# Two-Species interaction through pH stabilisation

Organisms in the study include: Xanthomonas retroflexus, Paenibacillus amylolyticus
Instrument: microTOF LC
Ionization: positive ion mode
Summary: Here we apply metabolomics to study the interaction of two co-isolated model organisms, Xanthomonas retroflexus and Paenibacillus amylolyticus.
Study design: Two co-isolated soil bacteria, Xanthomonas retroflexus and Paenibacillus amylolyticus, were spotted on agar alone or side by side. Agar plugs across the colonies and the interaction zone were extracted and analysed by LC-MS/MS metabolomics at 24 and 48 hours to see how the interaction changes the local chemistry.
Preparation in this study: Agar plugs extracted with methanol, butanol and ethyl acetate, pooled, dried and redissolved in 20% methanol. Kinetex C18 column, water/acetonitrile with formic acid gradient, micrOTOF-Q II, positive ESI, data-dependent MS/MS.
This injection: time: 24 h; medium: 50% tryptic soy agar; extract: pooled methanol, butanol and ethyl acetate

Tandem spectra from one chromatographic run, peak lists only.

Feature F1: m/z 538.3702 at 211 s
126.079;0.04 169.147;0.13 183.165;0.43 184.167;0.06 197.148;0.05 211.159;1.00 212.161;0.12 215.153;0.96 216.156;0.09 227.119;0.04 229.169;0.91 230.168;0.15 292.213;0.03 306.227;0.03 310.219;0.06 324.239;0.06 328.234;0.05 425.280;0.04

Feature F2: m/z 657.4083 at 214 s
126.075;0.02 169.151;0.02 171.166;0.06 195.130;0.02 197.142;0.04 199.160;0.12 263.151;0.50 264.153;0.07 296.206;0.03 298.221;0.03 360.198;1.00 361.202;0.20 362.206;0.02 459.262;0.02

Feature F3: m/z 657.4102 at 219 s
169.149;0.02 171.166;0.07 195.127;0.03 197.146;0.03 199.160;0.09 263.150;0.45 264.153;0.06 360.198;1.00 361.202;0.21 362.206;0.02 459.260;0.02

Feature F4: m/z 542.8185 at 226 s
119.103;0.09 169.149;0.27 197.143;0.31 199.126;0.05 213.106;0.05 230.128;0.33 231.127;0.05 263.150;1.00 264.152;0.15 280.174;0.05 296.206;0.25 298.188;0.11 313.160;0.06 331.170;0.14 360.198;0.52 361.202;0.14 369.258;0.05 397.254;0.09

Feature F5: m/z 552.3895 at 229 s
183.166;0.28 184.169;0.03 211.159;0.53 212.162;0.06 229.169;1.00 230.171;0.13 255.183;0.02 306.227;0.04 324.236;0.08 342.249;0.04 439.297;0.03

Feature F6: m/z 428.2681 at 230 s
169.150;0.30 171.131;0.23 197.144;0.38 199.124;0.40 202.119;0.08 236.153;0.09 263.149;0.46 264.155;0.08 280.176;0.17 284.695;0.09 296.207;0.44 297.210;0.08 298.187;1.00 299.190;0.12 369.258;0.14 379.240;0.09 397.249;0.56 398.254;0.11

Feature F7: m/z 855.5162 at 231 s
197.144;0.08 199.125;0.06 263.150;0.23 280.176;0.04 296.206;0.10 298.186;0.25 299.191;0.04 341.190;0.04 360.197;1.00 361.201;0.22 369.258;0.07 395.269;0.04 397.249;0.37 398.253;0.09 468.320;0.06 478.304;0.06 496.316;0.23 497.317;0.07

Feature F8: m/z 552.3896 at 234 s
183.165;0.30 184.169;0.03 211.159;0.55 212.161;0.06 229.168;1.00 230.170;0.15 306.225;0.05 324.236;0.08 342.244;0.05 421.284;0.03 439.295;0.03

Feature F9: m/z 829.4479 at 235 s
115.107;0.06 198.139;0.07 209.105;0.11 226.132;0.24 244.142;0.40 245.143;0.08 323.182;0.11 341.190;1.00 342.192;0.18 395.233;0.09 406.213;0.08 434.206;0.19 435.206;0.05 436.254;0.07 526.270;0.11 531.254;0.07 645.344;0.05 673.334;0.12

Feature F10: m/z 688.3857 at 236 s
116.094;0.14 155.099;0.10 169.150;1.00 170.152;0.14 197.143;0.25 229.166;0.08 241.096;0.08 245.140;0.09 263.151;0.07 302.157;0.10 310.219;0.12 338.143;0.85 339.145;0.18 409.214;0.63 410.234;0.11 437.207;0.49 438.210;0.15 573.315;0.12

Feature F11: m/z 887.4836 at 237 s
136.095;0.12 155.101;0.19 183.164;0.16 211.158;0.12 217.147;0.13 233.142;0.11 252.146;0.15 261.135;0.18 268.180;0.09 337.231;0.57 365.226;1.00 366.229;0.14 480.285;0.93 481.287;0.24 512.290;0.09 627.353;0.10 772.401;0.09 887.471;0.22

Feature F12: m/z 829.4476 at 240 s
115.107;0.08 198.137;0.06 209.107;0.11 226.132;0.24 244.142;0.41 245.143;0.07 296.171;0.07 323.182;0.09 341.190;1.00 342.194;0.16 395.234;0.10 406.213;0.09 434.207;0.20 435.211;0.07 436.253;0.05 526.271;0.13 645.342;0.06 673.337;0.10

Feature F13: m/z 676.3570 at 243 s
120.103;0.07 129.122;0.08 166.102;0.05 169.150;0.07 181.112;0.06 197.143;0.07 201.121;0.07 209.108;0.08 217.146;0.19 226.167;0.26 227.170;0.05 229.118;0.07 245.139;0.12 263.150;1.00 264.155;0.14 326.180;0.11 376.179;0.15 389.224;0.11

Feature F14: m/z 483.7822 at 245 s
140.090;0.12 169.150;0.72 197.144;0.65 263.150;1.00 264.153;0.18 266.125;0.09 292.139;0.16 294.190;0.13 296.206;0.89 297.210;0.14 310.151;0.30 360.197;0.47 367.278;0.10 381.219;0.26 393.254;0.19 395.270;0.35 396.270;0.13 409.212;0.30

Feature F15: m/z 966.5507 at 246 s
169.151;0.05 197.144;0.02 263.150;0.17 264.154;0.03 310.150;0.04 360.200;1.00 361.202;0.16 381.220;0.07 409.214;0.17 410.215;0.03 459.263;0.02 480.285;0.05 508.278;0.17 509.283;0.04 607.347;0.02

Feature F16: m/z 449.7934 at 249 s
112.109;0.15 120.103;0.06 142.117;0.12 155.103;0.10 157.126;0.10 169.126;0.19 183.164;0.16 186.150;0.07 197.118;0.24 214.144;0.24 217.148;0.07 231.184;0.07 311.191;0.11 413.235;0.30 414.239;0.07 430.260;1.00 431.262;0.26 441.228;0.13

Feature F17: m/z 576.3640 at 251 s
155.099;0.19 183.165;0.29 211.157;0.17 231.185;0.38 254.165;0.19 313.700;0.23 331.203;0.34 342.212;0.43 342.714;0.22 356.205;0.19 390.736;0.94 391.236;0.38 404.732;1.00 405.235;0.60 405.737;0.16 410.255;0.26 447.274;0.15 467.269;0.15

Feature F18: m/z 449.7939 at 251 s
112.109;0.12 142.120;0.07 155.102;0.08 156.110;0.08 157.124;0.06 169.127;0.17 183.166;0.17 186.151;0.08 197.118;0.28 214.143;0.35 217.149;0.15 231.186;0.09 311.193;0.09 413.234;0.23 414.235;0.12 430.258;1.00 431.262;0.20 441.226;0.15

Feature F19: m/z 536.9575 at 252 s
120.101;0.20 129.122;0.44 136.096;0.20 169.150;0.32 197.142;0.18 217.146;0.45 226.169;0.54 240.148;0.18 241.134;0.14 245.140;0.24 258.156;0.11 263.150;1.00 264.154;0.17 306.227;0.29 326.179;0.23 355.204;0.12 371.192;0.17 389.206;0.14

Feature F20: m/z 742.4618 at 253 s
127.107;0.13 155.100;0.30 183.165;0.57 189.102;0.13 211.159;1.00 212.160;0.15 217.146;0.16 231.183;0.43 245.142;0.17 284.150;0.27 302.161;0.32 324.238;0.44 399.207;0.33 441.311;0.77 442.314;0.21 484.294;0.22 512.288;0.22 597.377;0.20

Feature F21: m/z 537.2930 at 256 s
120.101;0.18 129.124;0.36 136.094;0.15 169.149;0.24 197.142;0.19 213.137;0.11 217.147;0.32 226.167;0.46 240.145;0.27 245.140;0.23 258.160;0.11 263.150;1.00 264.156;0.16 326.178;0.27 361.220;0.09 371.193;0.15 372.175;0.09 389.201;0.23

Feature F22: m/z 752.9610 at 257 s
126.077;0.02 169.151;0.02 183.165;0.03 195.128;0.04 197.144;0.03 211.158;0.04 263.150;0.49 264.153;0.09 296.207;0.03 308.205;0.06 360.198;1.00 361.202;0.22 362.208;0.02 409.246;0.03 537.304;0.03 620.338;0.02 638.351;0.04 751.432;0.03

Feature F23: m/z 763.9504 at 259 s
126.079;0.03 183.165;0.14 195.129;0.05 211.158;0.17 212.160;0.03 263.150;0.40 264.152;0.10 308.204;0.06 360.198;1.00 361.203;0.24 362.204;0.04 382.180;0.06 409.249;0.03 527.803;0.04 528.301;0.03 707.394;0.17 707.898;0.15 708.396;0.05

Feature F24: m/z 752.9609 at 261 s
126.076;0.02 183.165;0.04 195.129;0.04 197.142;0.04 211.157;0.05 263.150;0.48 264.153;0.07 296.205;0.03 308.206;0.04 360.198;1.00 361.201;0.23 362.205;0.03 409.244;0.03 537.306;0.02 620.341;0.02 638.348;0.04 751.436;0.02

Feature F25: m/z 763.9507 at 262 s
183.165;0.16 195.127;0.05 197.141;0.03 211.158;0.16 212.160;0.04 263.149;0.44 264.152;0.09 308.205;0.06 360.197;1.00 361.199;0.28 362.204;0.05 382.178;0.08 478.268;0.04 527.798;0.04 528.302;0.03 707.394;0.18 707.898;0.12 708.396;0.08

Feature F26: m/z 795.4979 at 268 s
169.150;0.35 181.113;0.29 183.166;0.44 199.122;0.50 209.106;0.49 211.158;0.70 227.116;0.35 231.183;1.00 280.175;0.79 308.170;0.40 324.234;0.34 326.179;0.54 393.253;0.46 421.247;0.26 439.260;0.35 441.310;0.43 478.269;0.30 552.318;0.23

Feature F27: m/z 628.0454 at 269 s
136.095;1.00 137.099;0.12 155.098;0.14 169.150;0.33 181.113;0.52 183.166;0.15 197.142;0.29 211.159;0.20 231.183;0.54 241.096;0.16 258.109;0.13 264.148;0.11 275.115;0.26 292.139;0.94 293.140;0.17 310.220;0.12 336.209;0.11 421.177;0.37

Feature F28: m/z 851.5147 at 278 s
169.150;0.49 183.165;0.21 197.143;0.15 211.158;0.36 231.183;0.53 324.235;0.17 338.143;0.63 339.146;0.08 409.213;0.64 410.218;0.14 437.207;1.00 438.208;0.24 441.310;0.30 442.312;0.08 461.271;0.10 550.288;0.29 607.310;0.11 615.874;0.08

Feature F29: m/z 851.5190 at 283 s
169.151;0.46 183.165;0.21 197.144;0.13 211.158;0.36 231.185;0.53 324.237;0.22 338.144;0.62 339.148;0.10 409.214;0.55 410.221;0.12 437.208;1.00 438.210;0.25 441.313;0.27 442.314;0.08 461.274;0.10 510.812;0.09 550.289;0.24 607.310;0.09

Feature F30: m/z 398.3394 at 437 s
98.082;0.03 128.091;0.03 138.147;0.14 156.085;0.03 166.138;0.05 184.149;0.23 185.152;0.02 212.140;0.05 230.152;0.06 352.327;1.00 353.331;0.25 354.336;0.04
